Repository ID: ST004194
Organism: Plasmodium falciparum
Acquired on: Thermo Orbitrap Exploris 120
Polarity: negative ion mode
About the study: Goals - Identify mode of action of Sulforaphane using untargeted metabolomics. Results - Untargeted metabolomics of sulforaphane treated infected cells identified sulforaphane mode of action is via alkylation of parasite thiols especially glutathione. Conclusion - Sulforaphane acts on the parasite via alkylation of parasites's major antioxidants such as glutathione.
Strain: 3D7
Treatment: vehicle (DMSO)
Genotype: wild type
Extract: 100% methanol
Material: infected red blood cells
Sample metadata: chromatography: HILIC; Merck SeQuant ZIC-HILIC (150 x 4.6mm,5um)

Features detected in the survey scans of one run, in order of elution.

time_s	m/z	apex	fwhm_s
641	410.027	7.0e4	16
642	318.096	3.2e5	11
642	664.089	2.5e5	11
642	171.006	2.1e5	9
642	490.306	2.0e5	16
642	795.434	1.8e5	24
642	340.126	8.1e4	10
642	256.095	7.3e4	11
643	164.035	1.3e5	22
643	714.478	1.2e5	16
643	653.184	8.5e4	7
643	567.270	8.3e4	19
644	647.388	2.2e5	15
644	267.072	1.3e5	13
644	428.179	1.1e5	11
644	336.168	1.1e5	15
644	369.121	9.3e4	9
644	844.181	7.4e4	6
644	262.039	7.2e4	15
645	475.255	3.7e5	9
645	363.023	1.3e5	8
645	245.089	7.1e4	12
645	309.109	7.0e4	11
645	438.174	6.7e4	6
645	221.052	6.5e4	10
645	279.049	6.2e4	6
645	332.110	6.1e4	13
645	218.067	3.8e5	12
645	163.061	2.4e5	18
645	203.053	2.3e5	10
645	392.160	1.6e5	9
645	329.124	1.4e5	30
645	285.046	1.2e5	14
645	166.023	1.1e5	39
645	362.120	1.1e5	10
645	778.189	7.2e4	6
646	487.295	4.1e5	14
646	384.119	3.5e5	10
646	289.068	2.2e5	15
646	257.078	1.3e5	13
646	205.072	1.3e5	28
646	195.045	1.0e5	14
646	350.040	9.2e4	11
646	419.204	7.2e4	10
646	207.068	6.7e4	15
646	363.151	6.6e4	7
647	302.099	4.4e5	12
647	121.029	3.3e5	79
647	517.164	3.2e5	15
647	244.067	3.1e5	14
647	278.188	3.0e5	19
647	76.970	2.5e5	110
647	377.130	1.7e5	9
647	510.138	1.5e5	10
647	263.994	1.3e5	5
647	117.929	1.3e5	14
647	539.146	1.1e5	9
647	563.180	1.1e5	7
647	245.043	1.0e5	11
647	969.186	1.0e5	10
647	389.270	9.3e4	27
647	475.275	6.3e4	9
647	299.008	6.1e4	5
647	293.196	5.8e4	19
648	666.072	2.2e5	4
648	325.991	2.2e5	4
648	195.906	1.7e5	4
648	647.243	1.5e5	5
648	354.061	1.1e5	12
648	265.148	1.1e5	21
648	354.109	6.5e4	9
648	657.111	6.3e4	13
649	474.282	2.8e5	13
649	510.125	1.1e5	9
649	361.996	8.3e4	15
649	279.180	7.7e4	15
649	344.023	7.4e4	17
649	846.230	7.2e4	12
649	636.131	6.7e4	11
649	496.142	6.6e4	12
650	984.581	1.5e5	14
650	657.126	1.2e5	11
650	556.139	1.1e5	8
650	139.007	1.0e5	19
650	651.106	8.1e4	12
650	96.977	7.7e4	91
650	181.066	6.7e4	15
651	355.105	3.0e5	11
651	170.997	2.9e5	43
651	636.146	2.8e5	12
651	306.061	2.1e5	16
651	496.241	1.5e5	12
651	251.071	1.2e5	14
651	233.066	9.7e4	14
651	433.150	8.5e4	12
651	404.044	7.8e4	13
651	461.259	7.2e4	15
651	306.055	6.8e4	11
651	330.055	6.0e4	12
652	824.248	2.4e5	12
652	921.247	2.3e5	10
652	758.413	1.5e5	15
652	259.057	1.4e5	11
652	404.053	1.3e5	13
652	254.078	1.2e5	15
652	637.138	1.0e5	11
652	651.117	9.5e4	12
652	274.104	6.8e4	15
653	306.065	5.9e5	15
653	321.087	2.5e5	18
653	429.142	1.7e5	16
653	428.215	1.5e5	12
653	211.076	1.4e5	9
653	612.299	1.2e5	14
653	616.159	1.2e5	11
653	309.084	1.1e5	16
653	985.584	9.0e4	13
653	76.520	7.6e4	7
653	920.746	7.3e4	7
653	628.171	6.6e4	8
654	306.067	4.9e5	16
654	942.227	2.2e5	11
654	593.162	2.1e5	15
654	328.046	1.5e5	15
654	248.023	1.4e5	13
654	344.032	9.9e4	16
654	306.103	7.9e4	15
654	931.234	6.6e4	7
654	228.099	6.6e4	14
654	683.399	6.4e4	10
654	371.066	5.9e4	75
655	188.056	6.6e5	13
655	152.535	5.8e5	8
655	920.245	4.5e5	8
655	598.284	3.0e5	13
655	288.066	2.2e5	15
655	558.155	1.1e5	9
655	93.020	7.4e4	14
655	958.195	6.2e4	10
655	584.268	4.5e5	14
655	304.061	4.2e5	14
655	338.066	1.7e5	14
655	518.159	1.1e5	7
655	76.520	7.9e4	6
655	703.407	7.5e4	16
655	669.080	6.6e4	9
655	260.089	6.6e4	15
656	568.157	1.4e5	7
656	611.145	1.3e5	13
656	262.070	1.2e5	7
656	403.060	1.0e5	12
656	329.062	9.5e4	15
656	571.237	9.0e4	12
656	348.105	8.4e4	7
656	262.086	7.0e4	14
656	187.072	6.7e4	9
656	305.069	6.7e4	6
656	337.045	6.3e4	13
657	402.199	1.4e5	14
657	306.095	1.1e5	15
657	261.080	1.0e5	7
658	243.062	4.1e5	10
658	248.077	1.5e5	10
658	713.409	1.0e5	8
659	118.051	4.9e5	4
659	741.496	2.0e5	13
659	125.900	1.9e5	8
659	818.210	1.2e5	6
659	93.021	7.9e4	12
659	127.897	7.4e4	14
659	305.118	7.0e4	18
660	130.051	5.1e5	12
660	979.293	2.6e5	6
660	511.125	2.5e5	6
660	382.100	1.8e5	18
660	211.076	1.6e5	7
660	423.152	1.3e5	15
660	125.899	1.0e5	16
660	401.016	9.7e4	16
660	698.399	8.2e4	8
661	123.902	4.2e5	16
661	694.191	1.2e5	6
661	300.130	9.9e4	6
661	369.121	7.2e4	6
662	672.209	3.3e5	6
662	855.275	2.4e5	6
662	469.145	8.3e4	11
662	349.120	7.8e4	6
662	587.202	7.5e4	6
662	1038.342	7.0e4	5
663	314.136	1.4e5	12
663	136.863	1.3e5	6
663	449.107	7.2e4	7
664	280.036	6.0e5	9
664	304.115	5.5e5	13
664	313.128	2.4e5	7
664	731.257	1.7e5	7
664	365.125	1.2e5	9
664	496.194	8.8e4	6
664	250.093	7.5e4	16
